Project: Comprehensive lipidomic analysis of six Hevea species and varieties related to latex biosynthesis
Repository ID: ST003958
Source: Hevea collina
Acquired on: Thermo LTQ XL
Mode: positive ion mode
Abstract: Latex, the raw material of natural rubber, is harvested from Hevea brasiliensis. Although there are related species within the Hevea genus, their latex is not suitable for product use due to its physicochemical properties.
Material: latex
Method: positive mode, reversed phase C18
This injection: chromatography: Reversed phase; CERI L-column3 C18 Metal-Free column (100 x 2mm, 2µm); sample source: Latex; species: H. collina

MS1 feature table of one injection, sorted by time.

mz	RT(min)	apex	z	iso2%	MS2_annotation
1106.7	23.45	1.8e4	-	-
647.0	23.45	1.4e4	-	-
646.9	23.45	1.3e4	-	-
1146.6	23.45	1.2e4	-	-
663.5	23.50	4.1e4	1	-	C42H64O4P+
708.5	23.50	1.6e4	-	-
647.5	23.56	7.3e6	1	-
837.7	23.56	1.7e5	1	20
832.7	23.56	1.2e5	1	-
860.7	23.56	8.1e4	1	-
853.6	23.56	5.0e4	1	-
968.8	23.56	3.0e4	-	-
940.7	23.56	2.2e4	-	-
397.4	23.63	4.7e4	1	-
882.7	23.63	1.7e4	-	-
863.7	23.69	1.7e5	1	18
858.7	23.69	1.5e5	1	-
886.7	23.69	1.1e5	1	24
818.7	23.69	7.8e4	1	-
879.6	23.69	6.6e4	1	17
846.7	23.69	5.9e4	1	-
741.7	23.69	5.7e4	-	-
712.7	23.69	2.4e4	-	-
429.1	23.69	1.0e4	-	-
981.3	23.76	2.2e4	-	-
980.3	23.76	2.2e4	-	-
1074.8	23.76	1.4e4	1	-
983.3	23.76	1.4e4	-	-
884.7	23.96	1.4e5	1	-
906.7	23.96	1.1e5	1	24
929.8	23.96	3.9e4	1	-
470.3	23.96	3.7e4	-	-
922.7	23.96	3.2e4	1	-
488.4	23.96	2.9e4	-	-
782.7	23.96	1.3e4	1	-
699.6	24.02	6.9e4	1	22
697.2	24.16	1.2e4	-	-
1002.8	24.16	1.1e4	-	-
863.7	24.23	5.7e4	-	-
886.7	24.23	4.4e4	1	-
851.7	24.23	1.4e4	1	-
858.7	24.29	4.1e4	1	-
879.6	24.29	1.6e4	-	-
1050.8	24.29	1.2e4	1	-
1055.3	24.36	3.9e4	1	-
1054.3	24.36	3.4e4	-	-
1229.9	24.43	9.4e3	1	-
1224.9	24.43	9.3e3	-	-
865.7	24.50	4.8e5	1	18
860.7	24.50	4.2e5	1	17	C53H98NO7+
888.8	24.50	3.0e5	1	18
881.7	24.50	1.3e5	1	19
397.4	24.50	1.1e5	1	-
429.3	24.50	3.2e4	-	-
840.7	24.50	2.6e4	-	-
795.6	24.50	2.3e4	1	-
1076.8	24.50	1.9e4	1	-
874.7	24.50	1.8e4	-	-
715.6	24.50	1.3e4	-	-
950.7	24.50	1.2e4	-	-
935.7	24.57	3.7e5	1	23
980.8	24.57	2.4e5	1	21
952.7	24.57	9.8e4	1	18
750.6	24.57	6.9e4	-	-
957.7	24.57	5.9e4	1	-
768.7	24.57	5.2e4	1	-
973.7	24.57	4.9e4	1	26
752.6	24.57	2.9e4	-	-
749.6	24.57	1.3e4	-	-
1040.8	24.57	1.0e4	-	-
789.6	24.63	2.4e4	1	-
949.7	24.70	2.7e5	-	-
718.6	24.70	5.5e4	1	-
690.6	24.70	4.1e4	1	-
613.6	24.70	1.8e4	-	-
413.3	24.70	1.5e4	-	-
1231.9	24.70	9.3e3	1	-
1259.6	24.77	1.0e4	-	-
1011.5	24.77	9.1e3	-	-
371.1	24.77	9.0e3	-	-
994.8	24.83	3.5e5	1	23
951.7	24.83	1.9e5	-	-
971.7	24.83	1.1e5	1	21
987.7	24.83	9.0e4	1	25
647.5	24.83	6.8e4	1	-
967.7	24.83	3.3e4	-	-
935.7	24.83	3.1e4	-	-
976.7	24.83	2.2e4	-	-
912.8	24.83	2.1e4	-	-
1128.3	24.97	5.1e4	1	-
907.7	24.97	4.7e4	1	-
1030.8	24.97	1.7e4	-	-
1004.3	24.97	9.6e3	-	-
924.7	24.97	9.5e3	-	-
963.7	25.04	6.5e5	1	21
886.8	25.04	9.6e4	1	-
914.8	25.04	6.6e4	1	-
809.7	25.04	3.0e4	1	23
903.7	25.04	1.9e4	1	-
715.2	25.04	1.7e4	-	-
1226.9	25.04	1.4e4	-	-
1078.8	25.04	1.4e4	1	-
1079.3	25.04	9.5e3	-	-
1008.8	25.10	2.1e5	-	-
791.2	25.10	2.6e4	-	-
807.2	25.10	1.4e4	-	-
1006.8	25.10	1.3e4	-	-
933.7	25.17	4.9e5	1	22
979.8	25.17	2.4e5	-	-
955.7	25.17	9.2e4	-	-
883.3	25.17	1.6e4	-	-
1008.8	25.30	6.7e6	1	24
985.7	25.30	2.2e6	1	20
1066.8	25.30	2.1e5	1	-
963.9	25.30	1.9e5	1	-
1007.8	25.30	7.8e4	-	-
964.5	25.30	7.2e4	-	-
963.5	25.30	6.5e4	-	-
1044.7	25.30	4.7e4	-	-
964.7	25.36	1.4e7	-	-
982.8	25.36	1.5e6	1	6
1001.7	25.36	1.3e6	1	28
966.7	25.36	1.3e6	1	2
655.5	25.36	6.2e5	1	9
291.2	25.36	6.1e5	1	-
963.9	25.36	1.6e5	1	-
963.6	25.36	1.6e5	1	-
963.6	25.36	1.2e5	1	-
963.5	25.36	9.3e4	1	-
963.6	25.36	8.5e4	1	-
1070.7	25.36	8.4e4	-	-
964.4	25.36	7.4e4	-	-
240.9	25.36	7.4e4	-	-
1129.9	25.36	6.7e4	-	-
963.4	25.36	5.6e4	-	-
1086.7	25.36	4.7e4	-	-
1106.7	25.36	4.0e4	-	-
980.8	25.42	6.7e6	-	-
977.7	25.42	8.9e5	1	-
947.7	25.42	2.8e5	1	-
1022.8	25.42	2.1e5	1	-
888.8	25.42	5.8e4	1	-
963.7	25.48	7.0e6	1	-
977.7	25.53	1.9e5	1	-
669.5	25.53	1.8e5	1	-
977.8	25.53	1.8e5	1	-
305.2	25.53	1.7e5	-	-
921.7	25.53	1.1e5	1	-
1021.8	25.53	7.5e4	-	-
244.4	25.53	5.8e4	-	-
1202.3	25.53	5.3e4	-	-
1084.7	25.53	5.2e4	-	-
977.7	25.59	1.8e7	1	-
1022.8	25.59	4.1e6	1	25
999.7	25.59	1.7e6	1	24
1015.7	25.59	9.2e5	1	-
905.7	25.59	1.6e5	-	-
909.7	25.59	1.4e5	1	-
1080.8	25.59	1.2e5	1	-
978.0	25.59	9.6e4	1	-
978.0	25.59	9.0e4	-	-
978.0	25.59	8.5e4	-	-
992.8	25.65	1.0e6	-	-
935.7	25.65	8.8e5	-	-
961.7	25.65	7.2e4	-	-
978.7	25.71	3.6e6	-	-
991.8	25.76	1.2e7	1	17
1036.8	25.76	2.2e6	-	-
936.7	25.76	1.6e6	1	8
1013.7	25.76	1.0e6	1	-
980.8	25.76	8.7e5	-	-
952.8	25.76	7.2e5	1	23
1029.7	25.76	6.4e5	1	29
1038.8	25.76	5.4e5	1	-
957.7	25.76	2.7e5	1	-
973.7	25.76	1.6e5	1	23
1094.9	25.76	8.3e4	1	-
706.6	25.76	4.1e4	-	-
628.5	25.76	3.9e4	-	-
897.7	25.76	3.3e4	-	-
991.8	25.82	1.3e5	1	-
919.7	25.82	8.0e4	1	-
1035.8	25.82	4.4e4	-	-
923.7	25.88	1.5e5	-	-
1006.8	25.94	2.5e6	1	-
971.7	25.94	1.4e5	1	-
1109.9	25.94	2.6e4	-	-
949.7	25.99	1.6e6	1	23
1050.8	25.99	7.9e5	1	29
1027.8	25.99	3.7e5	1	-
1043.7	25.99	2.7e5	1	29
987.7	25.99	1.1e5	1	-
894.8	25.99	1.0e5	1	-
1049.8	25.99	2.7e4	-	-
683.5	25.99	2.2e4	-	-
497.2	25.99	1.4e4	-	-
881.7	26.05	1.2e5	1	-
1278.4	26.05	9.1e4	-	-
1276.4	26.05	7.0e4	1	-
923.8	26.05	4.0e4	-	-
